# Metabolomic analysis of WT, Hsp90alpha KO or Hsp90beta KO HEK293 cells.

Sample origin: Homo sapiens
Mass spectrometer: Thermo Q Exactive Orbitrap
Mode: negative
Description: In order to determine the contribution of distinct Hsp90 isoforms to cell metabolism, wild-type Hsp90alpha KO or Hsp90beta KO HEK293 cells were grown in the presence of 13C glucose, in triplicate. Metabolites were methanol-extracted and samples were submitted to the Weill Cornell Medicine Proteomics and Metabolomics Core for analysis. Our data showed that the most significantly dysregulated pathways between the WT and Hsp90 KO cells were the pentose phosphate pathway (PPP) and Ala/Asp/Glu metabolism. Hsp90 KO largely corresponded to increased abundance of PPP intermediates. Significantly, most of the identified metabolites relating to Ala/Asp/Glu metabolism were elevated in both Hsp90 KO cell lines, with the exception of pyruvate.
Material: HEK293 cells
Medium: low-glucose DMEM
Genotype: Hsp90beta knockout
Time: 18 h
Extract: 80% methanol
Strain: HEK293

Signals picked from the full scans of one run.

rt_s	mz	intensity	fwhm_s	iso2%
930	608.994	7.4e4	18	-
931	442.017	3.9e5	18	-
931	272.978	6.8e4	13	-
931	303.490	4.7e4	13	-
933	301.483	2.7e5	20	-
933	445.027	8.3e4	19	-
933	271.974	7.6e4	19	-
933	446.031	5.3e4	15	-
933	448.037	5.0e4	18	-
933	624.982	4.1e4	17	-
933	128.018	3.4e4	182	-
933	246.062	3.3e4	32	-
934	305.045	5.2e4	15	-
934	529.006	5.1e4	18	-
934	696.104	4.1e4	14	-
934	604.979	3.4e4	14	-
935	91.031	4.0e4	9	-
937	156.078	3.9e4	22	-
939	131.083	3.2e5	20	-
939	161.036	5.6e4	252	-
939	211.078	4.3e4	19	-
939	159.965	3.3e4	99	-
940	155.002	3.7e5	37	-
940	445.193	5.4e4	18	-
940	369.198	4.0e4	17	-
940	543.170	3.7e4	11	-
942	271.081	4.4e5	22	-
942	255.107	3.0e5	23	-
942	293.063	2.4e5	23	-
942	209.081	1.1e5	22	-
942	231.063	8.9e4	22	-
942	347.216	5.8e4	15	-
943	369.058	9.1e4	22	-
943	375.066	5.4e4	27	-
943	173.098	3.7e4	10	-
944	391.040	1.0e5	26	-
944	174.102	7.6e4	19	-
944	337.111	4.1e4	24	-
945	390.116	5.3e4	17	-
945	135.030	3.5e4	156	-
945	233.060	3.2e4	15	-
947	467.035	5.2e4	24	-
947	489.018	3.8e4	23	-
947	413.022	3.7e4	30	-
949	393.961	4.8e4	35	-
949	289.512	3.5e4	14	-
951	289.010	2.2e5	15	-
951	588.060	9.1e4	16	-
952	175.025	6.5e4	18	-
952	181.045	5.3e4	14	-
952	607.032	4.1e4	14	-
952	698.995	4.1e4	12	-
953	590.067	2.7e5	16	-
953	122.025	1.8e5	38	-
953	292.020	1.5e5	16	-
953	582.040	1.1e5	13	-
953	294.528	7.1e4	13	-
953	601.012	6.9e4	17	-
953	589.063	6.3e4	14	-
953	388.945	4.2e4	34	-
953	390.951	3.8e4	30	-
953	346.000	3.4e4	22	-
954	584.046	1.4e5	16	-
954	402.995	1.3e5	17	-
954	118.041	6.6e4	31	-
954	376.100	5.2e4	16	-
954	291.518	3.8e4	14	-
957	187.120	3.3e4	24	-
958	155.002	3.5e5	18	-
958	119.031	3.9e4	29	-
960	204.034	3.8e5	21	9
962	126.056	8.9e4	52	-
962	367.982	4.1e4	16	-
964	270.005	5.0e4	17	-
964	362.084	3.3e4	16	-
964	91.031	3.3e4	12	-
965	170.046	8.4e4	261	-
965	274.913	7.9e4	71	-
965	236.040	7.7e4	14	-
965	403.558	6.1e4	20	-
966	233.030	1.9e5	14	-
966	145.014	1.1e5	24	-
966	276.936	3.9e4	72	-
966	240.970	3.7e4	74	-
968	254.913	5.5e4	87	-
969	196.895	4.6e5	84	-
969	163.025	5.7e4	175	-
969	164.960	3.4e4	9	-
970	197.895	6.4e4	49	-
970	175.036	3.6e4	15	-
970	292.915	3.5e4	80	-
971	274.872	4.3e4	46	-
971	91.031	3.2e4	9	-
973	434.865	4.6e4	56	-
975	140.072	3.2e4	175	-
977	394.871	5.7e4	65	-
977	171.030	4.7e4	36	-
981	155.002	3.6e5	8	-
981	358.988	4.1e4	20	-
982	336.887	1.3e5	71	-
982	174.947	9.4e4	80	-
982	238.981	6.0e4	109	-
982	352.968	4.5e4	30	-
985	155.002	3.8e5	21	-
985	181.947	6.0e4	70	-
986	198.959	7.3e4	98	-
987	164.047	1.4e5	303	-
991	456.847	3.3e4	53	-
993	298.931	1.7e5	70	-
993	274.887	5.3e4	72	-
994	358.869	3.2e4	62	-
995	128.045	4.9e4	258	-
995	91.031	3.2e4	22	-
997	178.044	1.3e5	310	-
1002	126.905	7.4e4	295	-
1002	328.059	3.5e4	98	-
1003	156.912	4.3e4	50	-
1003	238.910	4.1e4	66	-
1006	155.002	3.7e5	11	-
1007	236.887	4.9e4	38	-
1009	164.957	4.0e4	124	-
1010	260.976	3.6e5	87	-
1010	270.102	1.2e5	250	-
1010	236.931	6.2e4	69	-
1010	258.913	5.1e4	53	-
1010	380.934	4.4e4	54	-
1010	416.854	3.7e4	63	-
1010	316.854	3.4e4	54	-
1010	91.030	3.3e4	21	-
1011	358.941	3.9e4	95	-
1014	114.934	9.3e4	64	-
1015	274.904	3.4e4	93	-
1019	117.929	2.1e5	66	-
1020	180.017	3.4e4	120	-
1022	178.062	9.4e4	300	-
1022	260.924	3.5e4	88	-
1022	274.872	3.4e4	22	-
1022	190.999	3.4e4	59	-
1023	130.061	1.3e5	152	-
1023	231.006	3.9e4	118	-
1023	163.040	3.7e4	258	-
1024	258.052	3.4e4	27	-
1026	364.026	1.6e5	18	-
1026	559.983	6.3e4	19	-
1026	441.970	4.5e4	18	-
1026	440.009	4.1e4	17	-
1026	441.997	3.6e4	17	-
1026	206.057	3.5e4	215	-
1026	783.086	3.5e4	8	-
1026	234.158	3.3e4	43	-
1027	155.002	3.6e5	17	-
1027	418.040	3.3e5	14	7
1027	424.047	9.4e4	18	-
1027	446.030	5.6e4	21	-
1027	324.075	5.0e4	10	-
1027	426.023	3.6e4	29	-
1027	402.053	3.4e4	14	-
1027	707.086	3.4e4	9	-
1028	440.022	3.5e5	18	-
1028	312.823	2.2e5	307	-
1028	240.051	1.8e5	15	-
1028	663.120	1.6e5	12	-
1028	498.006	1.4e5	15	-
1028	483.985	8.8e4	19	-
1028	641.138	8.6e4	12	-
1028	685.105	6.5e4	13	-
1028	386.008	4.4e4	15	-
1028	135.895	4.3e4	66	-
1028	80.018	4.3e4	12	-
1028	177.031	3.4e4	109	-
1029	110.025	2.9e5	411	-
1029	216.854	9.4e4	27	-
1029	537.999	6.5e4	19	-
1029	519.989	5.5e4	17	-
1029	362.031	4.6e4	21	-
1029	400.003	4.2e4	22	-
1029	119.039	4.1e4	62	-
1031	462.004	2.0e5	18	-
1031	581.965	4.4e4	22	-
1031	196.061	3.8e4	37	-
1031	91.031	3.5e4	26	-
1031	463.979	3.4e4	18	-
1033	127.015	5.1e5	287	-
1033	118.927	5.5e4	63	-
1033	178.051	3.3e4	153	-
1034	155.002	3.6e5	13	-
1036	134.895	3.2e5	64	-
1036	122.025	1.9e5	54	-
1036	136.892	1.0e5	67	-
1037	194.906	4.9e5	64	-
1037	124.040	4.8e5	409	-
1037	195.906	8.2e4	58	-
1037	91.031	3.4e4	16	-
1037	272.883	3.4e4	62	-
1041	187.010	3.3e4	34	-
1042	223.020	2.8e5	75	-
1042	142.020	2.1e5	96	-
1042	119.031	3.7e4	25	-
1042	292.958	3.3e4	93	-
1045	181.009	1.5e5	74	-
